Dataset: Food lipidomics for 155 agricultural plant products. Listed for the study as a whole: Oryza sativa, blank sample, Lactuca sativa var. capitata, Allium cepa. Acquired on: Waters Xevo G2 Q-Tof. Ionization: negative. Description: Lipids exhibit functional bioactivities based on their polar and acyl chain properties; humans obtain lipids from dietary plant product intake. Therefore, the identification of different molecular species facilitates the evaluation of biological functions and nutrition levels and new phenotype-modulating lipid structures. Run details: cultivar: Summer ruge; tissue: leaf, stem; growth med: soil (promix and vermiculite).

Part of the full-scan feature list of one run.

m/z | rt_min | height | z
671.469 | 2.27 | 3.3e2 | -
460.060 | 2.27 | 3.0e2 | -
142.882 | 2.27 | 2.1e2 | -
143.861 | 2.27 | 1.7e2 | -
812.511 | 2.27 | 6.3e2 | -
813.503 | 2.28 | 3.5e2 | -
144.881 | 2.28 | 1.9e2 | -
301.239 | 2.29 | 5.4e2 | -
195.813 | 2.29 | 5.2e2 | -
320.714 | 2.29 | 2.8e2 | -
647.393 | 2.29 | 2.7e2 | -
367.209 | 2.29 | 1.5e2 | -
187.862 | 2.30 | 2.7e2 | -
707.429 | 2.32 | 5.4e2 | -
322.718 | 2.33 | 1.7e2 | -
805.405 | 2.33 | 4.2e2 | -
764.473 | 2.33 | 2.9e2 | -
127.049 | 2.33 | 1.6e2 | -
141.868 | 2.34 | 5.6e2 | -
142.879 | 2.34 | 2.3e2 | -
708.466 | 2.34 | 1.6e2 | -
690.421 | 2.34 | 1.5e2 | -
659.420 | 2.35 | 4.5e2 | -
123.057 | 2.35 | 1.9e2 | -
745.424 | 2.36 | 5.2e2 | -
696.471 | 2.36 | 2.2e2 | -
160.843 | 2.36 | 6.3e2 | -
693.453 | 2.36 | 4.0e2 | -
162.844 | 2.36 | 4.7e2 | -
747.468 | 2.36 | 3.9e2 | -
148.052 | 2.36 | 1.9e2 | -
671.473 | 2.37 | 3.3e2 | -
871.525 | 2.37 | 2.3e2 | -
871.507 | 2.38 | 3.6e2 | -
219.847 | 2.38 | 2.9e2 | -
221.846 | 2.38 | 2.6e2 | -
142.881 | 2.38 | 2.3e2 | -
255.822 | 2.38 | 2.0e2 | -
278.221 | 2.38 | 4.4e2 | -
693.466 | 2.39 | 4.5e2 | -
